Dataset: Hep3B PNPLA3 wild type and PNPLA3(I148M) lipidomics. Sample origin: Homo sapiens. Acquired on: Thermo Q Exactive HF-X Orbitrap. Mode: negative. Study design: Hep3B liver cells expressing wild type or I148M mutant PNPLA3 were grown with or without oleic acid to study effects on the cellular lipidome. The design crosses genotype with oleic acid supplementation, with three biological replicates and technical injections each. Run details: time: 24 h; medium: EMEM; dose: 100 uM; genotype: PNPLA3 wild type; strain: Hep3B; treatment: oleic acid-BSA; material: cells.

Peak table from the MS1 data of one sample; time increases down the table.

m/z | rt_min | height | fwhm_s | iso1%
378.9185 | 13.96 | 6.9e4 | 27 | -
446.9058 | 13.96 | 4.8e4 | 29 | -
870.6221 | 13.97 | 8.2e4 | 21 | -
707.5292 | 13.97 | 5.6e4 | 7 | 50
775.5151 | 13.99 | 5.6e4 | 8 | -
1050.6774 | 14.00 | 2.2e5 | 8 | 63
329.0327 | 14.00 | 1.7e5 | 49 | -
316.9478 | 14.00 | 8.6e4 | 31 | -
228.9055 | 14.02 | 2.0e5 | 16 | -
248.9726 | 14.02 | 1.5e5 | 56 | -
212.9105 | 14.02 | 1.4e5 | 26 | -
1341.8262 | 14.02 | 4.1e4 | 11 | 75
1303.7855 | 14.03 | 1.0e5 | 6 | 72
232.9864 | 14.03 | 1.0e5 | 30 | -
692.5452 | 14.03 | 6.4e4 | 6 | -
221.8786 | 14.03 | 3.9e4 | 15 | -
216.8793 | 14.05 | 5.6e4 | 26 | -
384.9354 | 14.06 | 1.7e5 | 18 | -
843.5925 | 14.06 | 9.5e4 | 22 | -
241.9961 | 14.06 | 9.1e4 | 39 | -
222.8779 | 14.06 | 9.1e4 | 27 | -
868.6536 | 14.06 | 7.6e4 | 8 | 62
236.9300 | 14.06 | 7.2e4 | 39 | -
219.8783 | 14.06 | 5.9e4 | 27 | -
766.5860 | 14.06 | 5.4e4 | 24 | -
858.5786 | 14.06 | 5.0e4 | 13 | -
218.8776 | 14.06 | 4.2e4 | 19 | -
430.0692 | 14.06 | 4.0e4 | 26 | -
862.6088 | 14.08 | 2.5e5 | 8 | 55
821.5919 | 14.08 | 2.2e5 | 8 | 30
988.6947 | 14.08 | 1.8e5 | 8 | 67
271.0161 | 14.08 | 1.6e5 | 23 | -
300.0965 | 14.08 | 9.9e4 | 30 | -
792.6082 | 14.08 | 9.2e4 | 24 | -
929.6140 | 14.08 | 4.7e4 | 6 | -
224.8800 | 14.08 | 4.4e4 | 26 | -
904.6191 | 14.08 | 4.3e4 | 7 | 89
299.9191 | 14.10 | 1.4e5 | 30 | -
220.8772 | 14.10 | 6.6e4 | 27 | -
657.4753 | 14.10 | 6.0e4 | 30 | -
726.5463 | 14.10 | 5.4e4 | 13 | 61
294.9513 | 14.10 | 5.3e4 | 28 | -
1159.7192 | 14.11 | 7.4e4 | 10 | 69
862.5587 | 14.13 | 3.8e5 | 7 | 51
753.5772 | 14.13 | 1.4e5 | 11 | 46
930.5470 | 14.13 | 1.2e5 | 6 | 55
998.5345 | 14.13 | 4.8e4 | 6 | -
234.9292 | 14.13 | 4.2e4 | 31 | -
662.5736 | 14.14 | 2.9e5 | 7 | 50
730.5641 | 14.14 | 2.3e5 | 5 | 52
917.6138 | 14.14 | 1.9e5 | 8 | 55
859.5852 | 14.14 | 1.7e5 | 25 | 66
777.5498 | 14.14 | 8.6e4 | 26 | -
1126.7476 | 14.14 | 6.4e4 | 7 | 61
924.5281 | 14.14 | 5.3e4 | 7 | -
288.9365 | 14.14 | 5.3e4 | 63 | -
735.5828 | 14.16 | 1.4e5 | 70 | -
685.5897 | 14.16 | 1.4e5 | 17 | 62
752.5616 | 14.16 | 7.6e4 | 6 | -
882.5432 | 14.16 | 6.7e4 | 6 | -
674.4853 | 14.16 | 5.4e4 | 25 | -
825.6351 | 14.16 | 4.6e4 | 16 | -
972.5180 | 14.17 | 1.2e5 | 6 | 36
966.5006 | 14.17 | 7.5e4 | 6 | 55
959.5896 | 14.17 | 7.3e4 | 6 | 46
1397.8524 | 14.19 | 2.6e5 | 7 | 86
904.5312 | 14.19 | 2.2e5 | 7 | 64
898.5146 | 14.19 | 1.2e5 | 7 | 59
816.6129 | 14.19 | 1.2e5 | 23 | 52
932.6391 | 14.19 | 9.4e4 | 12 | 68
811.5816 | 14.19 | 8.4e4 | 18 | -
1040.5046 | 14.19 | 6.1e4 | 6 | 67
852.5173 | 14.19 | 5.4e4 | 5 | 75
768.9413 | 14.19 | 4.7e4 | 6 | -
865.5799 | 14.20 | 1.0e5 | 7 | -
1351.8450 | 14.20 | 1.0e5 | 7 | 76
647.4660 | 14.20 | 7.9e4 | 62 | 53
763.6049 | 14.20 | 7.6e4 | 34 | -
214.3943 | 14.20 | 7.3e4 | 7 | -
778.6369 | 14.20 | 7.0e4 | 24 | -
204.9399 | 14.20 | 5.1e4 | 33 | -
774.8014 | 14.20 | 4.6e4 | 5 | -
883.5441 | 14.20 | 4.4e4 | 5 | -
1164.7625 | 14.22 | 3.4e5 | 7 | 72
1024.6612 | 14.22 | 2.0e5 | 8 | 51
1464.8952 | 14.22 | 6.8e4 | 7 | 89
1034.4879 | 14.22 | 4.6e4 | 6 | -
769.6243 | 14.23 | 1.9e5 | 10 | 38
1096.8574 | 14.23 | 1.4e5 | 19 | 34
626.5282 | 14.23 | 7.6e4 | 6 | -
653.5482 | 14.23 | 6.8e4 | 5 | -
1075.8845 | 14.23 | 5.7e4 | 10 | -
1556.1606 | 14.23 | 4.5e4 | 5 | -
897.6319 | 14.25 | 3.0e5 | 10 | 50
840.6135 | 14.25 | 2.3e5 | 12 | 56
1196.7881 | 14.25 | 2.0e5 | 7 | 68
965.6196 | 14.25 | 6.5e4 | 7 | 71
297.2436 | 14.25 | 4.5e4 | 6 | -
826.6406 | 14.26 | 2.2e5 | 10 | 44
590.5520 | 14.26 | 1.4e5 | 7 | -
